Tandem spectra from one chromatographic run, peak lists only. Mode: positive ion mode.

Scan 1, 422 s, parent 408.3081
m/z|интенсивность
81.0186|1.00
89.0599|0.10
90.9768|0.05
94.0263|0.38
95.0343|0.04
97.0650|0.03
108.0421|0.09
122.0579|0.09
123.0657|0.03
133.0863|0.05
136.0732|0.12
138.0532|0.03
150.0893|0.09
164.1045|0.15
178.1202|0.18
192.1364|0.09
195.1237|0.07
206.1159|0.03
206.1519|0.09
209.9377|0.03
221.1753|0.19
222.1785|0.06
236.1626|0.06
248.1622|0.05
250.1776|0.64
251.1816|0.07
260.2000|0.03
266.1726|0.11

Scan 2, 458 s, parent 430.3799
m/z|интенсивность
57.0703|0.03
71.0858|0.02
81.0699|0.02
83.0857|0.02
90.9765|0.18
119.0856|0.11
135.0806|0.04
136.0886|0.04
152.0995|0.02
158.9640|0.11
163.1120|0.02
164.0832|0.40
165.0910|1.00
166.0942|0.09
177.0911|0.03
205.1222|0.09
214.7747|0.02
226.9511|0.09
238.2373|0.02
286.1147|0.02
308.7268|0.02
333.6807|0.03
336.8786|0.02
422.3978|0.02
430.3797|0.52

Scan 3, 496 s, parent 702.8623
m/z|интенсивность
90.9765|0.52
91.8873|0.02
158.9640|0.60
226.9513|1.00
227.9546|0.04
294.9390|0.03
362.9257|0.12

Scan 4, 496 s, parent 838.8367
m/z|интенсивность
90.9765|0.42
91.8897|0.07
158.9639|0.49
167.1789|0.02
226.9513|1.00
227.9550|0.04
361.1334|0.02
362.9253|0.12
366.2106|0.03
416.3274|0.02
430.9129|0.07
691.8096|0.03

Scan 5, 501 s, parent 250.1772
m/z|интенсивность
52.9089|0.04
59.0495|0.06
69.8922|0.04
90.9765|0.22
92.1088|0.05
114.9241|0.05
122.9802|0.04
125.8355|0.05
168.0864|0.05
207.9272|0.05
235.2650|0.05
247.8917|0.05
250.1774|1.00

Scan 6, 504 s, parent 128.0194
m/z|интенсивность
77.0012|0.14
82.0137|0.02
84.0443|0.05
84.9597|0.03
85.0068|0.12
86.0064|1.00
86.9411|0.02
86.9557|0.03
86.9639|0.03
86.9927|0.03
87.0551|0.04
88.9526|0.06
95.0115|0.13
95.0309|0.03
98.0135|0.05
100.0242|0.08
105.0033|0.08
110.0087|0.02
111.9684|0.54
112.9667|0.19
118.0350|0.11
118.9675|0.02
128.0194|0.08

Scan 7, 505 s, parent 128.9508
m/z|интенсивность
77.9988|0.17
86.0064|0.07
87.0040|1.00
88.9525|0.03
96.0092|0.07
111.9683|0.04
112.9668|0.05
113.9637|0.62

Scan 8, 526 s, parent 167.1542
m/z|интенсивность
84.9597|1.00
102.9702|0.17
120.9809|0.06
125.9864|0.04
128.0194|0.02
143.9969|0.05
146.0299|0.04
167.1542|0.11

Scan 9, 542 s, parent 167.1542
m/z|интенсивность
84.9597|1.00
102.9702|0.15
120.9809|0.05
125.9864|0.03
128.0194|0.04
143.9968|0.06
146.0298|0.03
167.1543|0.21

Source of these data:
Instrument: Q Exactive
Run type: blank
Data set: Schizophrenia and aging study
Accession: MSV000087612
